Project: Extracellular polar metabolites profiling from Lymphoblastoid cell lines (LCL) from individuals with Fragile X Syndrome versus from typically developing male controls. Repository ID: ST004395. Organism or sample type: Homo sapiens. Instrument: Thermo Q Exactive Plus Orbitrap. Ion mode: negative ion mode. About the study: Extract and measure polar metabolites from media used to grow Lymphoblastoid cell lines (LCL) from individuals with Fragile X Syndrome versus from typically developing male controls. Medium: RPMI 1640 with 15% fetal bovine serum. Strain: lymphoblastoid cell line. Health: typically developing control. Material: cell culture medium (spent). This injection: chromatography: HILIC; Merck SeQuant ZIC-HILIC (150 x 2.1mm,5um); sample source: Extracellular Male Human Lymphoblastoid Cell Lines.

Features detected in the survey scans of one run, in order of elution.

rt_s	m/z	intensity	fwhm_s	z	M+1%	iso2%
540	272.883	3.9e5	51	-	-	-
541	192.911	1.7e5	56	-	-	-
541	217.007	1.4e5	10	-	-	-
541	161.913	1.2e5	39	-	-	-
541	194.004	1.1e5	10	-	-	-
541	132.899	8.7e4	23	-	-	-
541	216.853	6.4e4	22	-	-	-
541	146.024	5.2e4	20	-	-	-
543	237.871	1.3e5	32	-	-	-
543	234.872	1.1e5	35	-	-	-
543	166.014	9.4e4	15	-	-	-
543	236.870	7.4e4	32	-	-	-
543	98.966	7.1e4	48	-	-	-
543	137.891	5.5e4	35	-	-	-
543	259.977	4.7e4	5	-	-	-
543	238.870	1.3e5	34	-	-	-
544	240.871	1.8e5	32	-	-	-
544	175.024	1.8e5	16	-	-	-
544	239.115	4.7e4	13	1	7	-
546	91.029	4.2e5	10	-	-	-
546	214.073	1.1e5	19	-	-	-
546	185.082	1.1e5	17	-	-	-
546	200.093	1.0e5	6	-	-	-
546	119.024	9.6e4	6	-	-	-
546	242.873	8.5e4	26	-	-	-
546	199.062	7.7e4	6	-	-	-
546	169.051	7.3e4	6	-	-	-
546	205.072	7.1e4	17	-	-	-
546	161.082	6.7e4	17	-	-	-
546	203.093	6.4e4	19	-	-	-
546	191.093	6.1e4	19	-	-	-
546	193.072	6.0e4	6	-	-	-
546	199.073	5.8e4	12	-	-	-
546	212.057	5.3e4	35	-	-	-
546	162.077	5.3e4	9	-	-	-
546	176.082	5.2e4	12	-	-	-
546	162.030	4.7e4	13	-	-	-
546	185.046	4.6e4	6	-	-	-
547	260.024	4.6e5	16	1	9	5
547	235.953	5.9e4	6	-	-	-
547	155.035	5.8e4	9	-	-	-
547	157.013	4.7e4	23	-	-	-
547	239.871	7.8e4	33	-	-	-
548	178.902	1.5e5	28	-	-	-
548	172.957	1.3e5	22	-	-	-
548	92.928	7.1e4	22	-	-	-
548	341.109	6.5e4	13	1	10	-
548	140.965	5.4e4	20	-	-	-
548	296.086	5.2e4	9	-	-	-
550	146.965	3.5e5	16	-	-	-
550	216.944	9.8e4	13	-	-	-
550	162.959	8.0e4	16	-	-	-
550	103.039	7.0e4	33	-	-	-
551	99.007	4.8e5	13	-	-	-
551	274.105	3.9e5	12	1	12	-
551	196.903	1.3e5	51	-	-	-
551	180.957	7.8e4	16	-	-	-
551	90.922	7.4e4	33	-	-	-
551	282.006	6.8e4	13	-	-	-
551	253.032	6.7e4	12	-	-	-
551	76.990	5.6e4	43	-	-	-
554	96.976	1.7e5	20	-	-	-
554	228.932	5.2e4	14	-	-	-
554	160.892	5.0e4	26	-	-	-
556	149.046	2.3e5	17	-	-	-
556	173.046	1.8e5	19	-	-	-
556	216.089	1.8e5	17	-	-	-
556	146.071	1.6e5	17	-	-	-
556	196.062	1.3e5	12	-	-	-
556	225.089	1.2e5	5	-	-	-
556	160.062	1.1e5	13	-	-	-
556	212.094	1.1e5	16	-	-	-
556	138.030	9.9e4	17	-	-	-
556	133.059	9.5e4	17	-	-	-
556	174.066	9.3e4	4	-	-	-
556	165.077	7.7e4	16	-	-	-
556	204.088	7.6e4	17	-	-	-
556	91.930	6.7e4	46	-	-	-
556	191.093	6.6e4	13	-	-	-
556	148.062	6.5e4	6	-	-	-
556	188.093	5.7e4	6	-	-	-
556	154.946	4.8e4	17	-	-	-
556	269.116	4.7e4	4	-	-	-
556	122.966	4.6e4	16	-	-	-
557	152.046	1.0e5	19	-	-	-
557	404.105	1.2e5	19	-	-	-
557	258.039	6.4e4	12	-	-	-
559	74.992	2.4e5	35	-	-	-
559	185.118	5.6e4	46	-	-	-
560	91.039	4.8e4	41	-	-	-
560	300.991	7.8e4	13	-	-	-
560	227.936	6.6e4	12	-	-	-
562	147.067	3.3e5	17	-	-	-
562	93.008	2.7e5	17	-	-	-
562	160.051	2.0e5	17	-	-	-
562	173.082	1.6e5	17	-	-	-
562	94.003	1.5e5	10	-	-	-
562	158.046	1.3e5	16	-	-	-
562	191.057	1.1e5	12	-	-	-
562	146.054	9.7e4	10	-	-	-
